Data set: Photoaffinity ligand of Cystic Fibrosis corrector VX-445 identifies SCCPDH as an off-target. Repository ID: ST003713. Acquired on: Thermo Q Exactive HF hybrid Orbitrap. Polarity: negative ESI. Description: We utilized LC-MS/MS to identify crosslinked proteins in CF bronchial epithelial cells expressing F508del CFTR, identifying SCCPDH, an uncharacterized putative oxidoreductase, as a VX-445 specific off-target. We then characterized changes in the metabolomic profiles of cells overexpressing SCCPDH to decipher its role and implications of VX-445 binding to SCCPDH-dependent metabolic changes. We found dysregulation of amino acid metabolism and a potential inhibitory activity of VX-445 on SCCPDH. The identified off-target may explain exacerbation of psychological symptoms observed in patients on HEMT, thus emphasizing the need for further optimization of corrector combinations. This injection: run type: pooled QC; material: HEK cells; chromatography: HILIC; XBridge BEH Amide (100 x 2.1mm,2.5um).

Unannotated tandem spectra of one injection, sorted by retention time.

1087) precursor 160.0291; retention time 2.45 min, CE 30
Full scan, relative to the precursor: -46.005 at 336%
mass/charge: 51.350 52.461 66.817 67.961 114.023 115.020
Abundance: 55 55 61 56 100 93

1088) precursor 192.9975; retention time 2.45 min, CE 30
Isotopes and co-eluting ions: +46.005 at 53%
mass/charge: 59.079 114.005 152.995 192.999
Abundance: 8 7 8 100

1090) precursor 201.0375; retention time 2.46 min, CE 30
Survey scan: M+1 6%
mass/charge: 89.024 201.037
Abundance: 100 3

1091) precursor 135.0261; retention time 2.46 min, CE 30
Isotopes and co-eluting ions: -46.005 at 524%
mass/charge: 86.909 115.020 115.937
Abundance: 5 100 5

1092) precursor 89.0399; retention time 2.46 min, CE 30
mass/charge: 71.014 72.992 87.008
Abundance: 100 15 60

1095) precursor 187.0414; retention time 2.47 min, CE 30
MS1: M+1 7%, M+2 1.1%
mass/charge: 71.014 115.020 187.041
Abundance: 3 47 100

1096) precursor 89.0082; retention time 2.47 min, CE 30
mass/charge: 53.930 71.014 87.008
Abundance: 13 100 56

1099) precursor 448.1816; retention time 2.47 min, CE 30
mass/charge: 57.965 187.041 250.054 278.326
Abundance: 8 100 7 8

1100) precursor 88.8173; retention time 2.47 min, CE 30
mass/charge: 71.014 72.993 87.009
Abundance: 100 11 66

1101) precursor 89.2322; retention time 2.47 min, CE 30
mass/charge: 50.987 71.014 87.009
Abundance: 17 100 75

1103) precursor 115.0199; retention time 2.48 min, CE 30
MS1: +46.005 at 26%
mass/charge: 71.013 115.020
Abundance: 1 100

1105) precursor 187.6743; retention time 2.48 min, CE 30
mass/charge: 71.014 115.020 116.023
Abundance: 5 100 4

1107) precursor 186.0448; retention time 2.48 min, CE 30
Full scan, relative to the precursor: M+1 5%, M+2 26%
mass/charge: 71.014 114.024 115.020 186.045
Abundance: 5 47 32 100

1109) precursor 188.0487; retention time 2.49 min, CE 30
mass/charge: 71.014 72.017 87.925 114.024 115.020 116.023 117.024 144.958 188.045
Abundance: 2 1 1 1 23 24 1 1 100

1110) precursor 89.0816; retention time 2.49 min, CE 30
mass/charge: 71.014 87.009
Abundance: 100 65

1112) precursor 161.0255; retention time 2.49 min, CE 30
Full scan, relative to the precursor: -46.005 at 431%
mass/charge: 59.922 115.020 120.990
Abundance: 14 100 21

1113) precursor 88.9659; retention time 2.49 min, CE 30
mass/charge: 71.014 72.993 87.009
Abundance: 100 14 64

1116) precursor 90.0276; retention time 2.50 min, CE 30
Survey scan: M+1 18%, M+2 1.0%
mass/charge: 71.901 72.017 88.012 90.028
Abundance: 1 4 2 100

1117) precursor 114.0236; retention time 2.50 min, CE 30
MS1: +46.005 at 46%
mass/charge: 60.284 61.648 62.564 77.728 85.256 114.023
Abundance: 5 5 6 5 5 100

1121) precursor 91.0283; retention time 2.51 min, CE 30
mass/charge: 63.029 73.018 89.013 91.028
Abundance: 1 3 2 100

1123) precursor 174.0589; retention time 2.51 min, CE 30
mass/charge: 61.988 73.018 137.817 154.992
Abundance: 100 35 31 34

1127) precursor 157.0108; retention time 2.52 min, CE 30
mass/charge: 69.956 89.024 99.926 100.926
Abundance: 3 100 7 15

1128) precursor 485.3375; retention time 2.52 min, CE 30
mass/charge: 187.041 196.038 256.994 272.913 288.292 316.728 370.234 485.338
Abundance: 5 6 5 5 100 5 4 33

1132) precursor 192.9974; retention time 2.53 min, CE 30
mass/charge: 62.015 132.990 147.993 150.905 152.997 192.997
Abundance: 9 11 9 10 11 100

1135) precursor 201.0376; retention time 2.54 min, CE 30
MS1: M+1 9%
mass/charge: 89.024 201.037
Abundance: 100 2

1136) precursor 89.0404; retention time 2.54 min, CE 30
mass/charge: 71.014 87.009
Abundance: 100 62

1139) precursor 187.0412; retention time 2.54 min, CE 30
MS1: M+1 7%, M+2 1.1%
mass/charge: 71.014 115.020 187.041
Abundance: 3 50 100

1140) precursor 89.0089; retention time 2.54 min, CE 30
mass/charge: 71.014 74.090 87.009
Abundance: 100 14 49

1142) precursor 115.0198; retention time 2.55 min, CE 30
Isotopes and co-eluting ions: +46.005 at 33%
mass/charge: 77.391 84.641 88.791 100.764 110.104 115.020
Abundance: 2 2 2 2 2 100

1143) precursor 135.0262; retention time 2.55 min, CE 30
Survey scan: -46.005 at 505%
mass/charge: 52.041 62.001 66.999 70.060 96.073 115.020 123.016 128.051
Abundance: 5 5 9 5 6 100 5 5

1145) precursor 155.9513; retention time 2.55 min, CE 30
mass/charge: 52.359 73.856 89.024 95.852 99.926 115.920 122.472
Abundance: 2 2 15 2 100 9 3

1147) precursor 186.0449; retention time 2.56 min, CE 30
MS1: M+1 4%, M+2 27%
mass/charge: 71.014 114.024 115.020 186.045
Abundance: 4 49 31 100

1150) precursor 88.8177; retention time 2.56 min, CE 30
mass/charge: 70.949 71.014 72.993 87.009
Abundance: 15 100 20 55

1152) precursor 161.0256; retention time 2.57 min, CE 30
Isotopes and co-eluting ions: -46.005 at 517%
mass/charge: 54.064 115.020 120.990
Abundance: 25 100 40

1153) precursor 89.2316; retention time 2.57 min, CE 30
mass/charge: 71.014 87.009
Abundance: 100 77

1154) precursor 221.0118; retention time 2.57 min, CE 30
mass/charge: 115.053 122.067 130.062 147.952 148.991 154.992 221.012
Abundance: 3 3 3 3 69 12 100

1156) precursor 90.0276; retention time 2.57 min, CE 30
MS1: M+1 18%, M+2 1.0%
mass/charge: 57.097 57.781 72.017 88.012 90.028
Abundance: 1 1 6 3 100

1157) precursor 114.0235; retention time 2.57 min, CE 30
mass/charge: 51.804 75.634 81.981 114.023
Abundance: 8 9 9 100

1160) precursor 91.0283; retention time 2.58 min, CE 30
mass/charge: 59.827 76.017 77.271 88.385 89.014 91.029
Abundance: 3 3 3 3 3 100

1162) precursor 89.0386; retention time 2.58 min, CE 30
mass/charge: 69.094 71.014 72.993 87.009
Abundance: 13 100 14 65

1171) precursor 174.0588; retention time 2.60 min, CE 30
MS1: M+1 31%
mass/charge: 61.988 70.286 130.412 154.992
Abundance: 100 18 22 36

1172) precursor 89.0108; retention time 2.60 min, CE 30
mass/charge: 71.014 72.993 87.009
Abundance: 100 18 58

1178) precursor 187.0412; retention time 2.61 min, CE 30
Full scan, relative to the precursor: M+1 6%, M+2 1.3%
mass/charge: 71.014 115.020 187.041
Abundance: 3 51 100

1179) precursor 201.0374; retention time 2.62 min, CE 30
mass/charge: 89.024
Abundance: 100

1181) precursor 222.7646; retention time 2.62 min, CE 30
mass/charge: 78.919 92.995 104.125 107.148 116.995 150.986 182.988 202.993 222.764
Abundance: 4 5 3 3 10 10 11 10 100

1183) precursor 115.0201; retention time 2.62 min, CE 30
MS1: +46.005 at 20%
mass/charge: 51.297 61.921 74.578 85.403 86.413 102.460 115.020
Abundance: 3 3 3 3 4 3 100

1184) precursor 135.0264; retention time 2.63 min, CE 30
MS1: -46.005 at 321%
mass/charge: 66.999 76.948 115.020 129.984
Abundance: 6 6 100 7

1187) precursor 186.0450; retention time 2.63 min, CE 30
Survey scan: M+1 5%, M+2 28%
mass/charge: 71.014 114.024 115.020 186.045
Abundance: 4 46 31 100

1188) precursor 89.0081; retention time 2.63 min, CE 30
mass/charge: 71.014 87.009
Abundance: 100 49

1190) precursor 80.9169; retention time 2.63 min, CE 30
mass/charge: 80.917
Abundance: 100

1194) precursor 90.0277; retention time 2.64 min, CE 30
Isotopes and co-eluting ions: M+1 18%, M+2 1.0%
mass/charge: 56.955 72.017 88.012 90.028
Abundance: 1 6 4 100

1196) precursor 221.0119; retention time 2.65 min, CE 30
mass/charge: 83.094 148.990 154.992 180.991 204.916 221.012
Abundance: 5 70 23 7 5 100

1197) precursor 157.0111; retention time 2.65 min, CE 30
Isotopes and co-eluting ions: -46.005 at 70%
mass/charge: 89.024 99.926 100.926 131.090 132.108
Abundance: 100 7 17 4 5

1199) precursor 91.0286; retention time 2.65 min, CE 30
mass/charge: 70.052 78.026 82.769 91.029
Abundance: 5 5 6 100

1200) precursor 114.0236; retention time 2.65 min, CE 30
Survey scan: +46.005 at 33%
mass/charge: 72.719 99.884 114.024
Abundance: 15 15 100

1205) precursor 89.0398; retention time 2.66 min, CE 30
mass/charge: 71.014 79.937 87.009
Abundance: 100 12 47

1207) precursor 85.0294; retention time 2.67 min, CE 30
mass/charge: 72.755 85.030
Abundance: 30 100

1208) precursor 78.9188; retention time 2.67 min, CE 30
mass/charge: 78.919 78.959
Abundance: 100 7

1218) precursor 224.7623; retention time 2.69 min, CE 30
mass/charge: 61.093 62.020 78.111 80.916 95.042 143.102 195.111 204.990 224.763
Abundance: 4 4 3 7 4 3 4 28 100

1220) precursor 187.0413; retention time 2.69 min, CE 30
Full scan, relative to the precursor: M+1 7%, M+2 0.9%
mass/charge: 71.014 115.020 187.041
Abundance: 3 50 100

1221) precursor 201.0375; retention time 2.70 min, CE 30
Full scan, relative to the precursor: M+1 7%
mass/charge: 89.024 201.037
Abundance: 100 3

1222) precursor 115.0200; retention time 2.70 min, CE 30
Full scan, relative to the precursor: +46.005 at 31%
mass/charge: 53.661 65.357 86.845 101.892 110.718 115.020
Abundance: 5 5 5 6 5 100

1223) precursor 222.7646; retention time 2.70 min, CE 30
mass/charge: 69.900 78.919 80.917 116.995 150.986 154.994 182.987 202.993 203.013 222.764
Abundance: 3 5 3 7 8 4 11 12 4 100
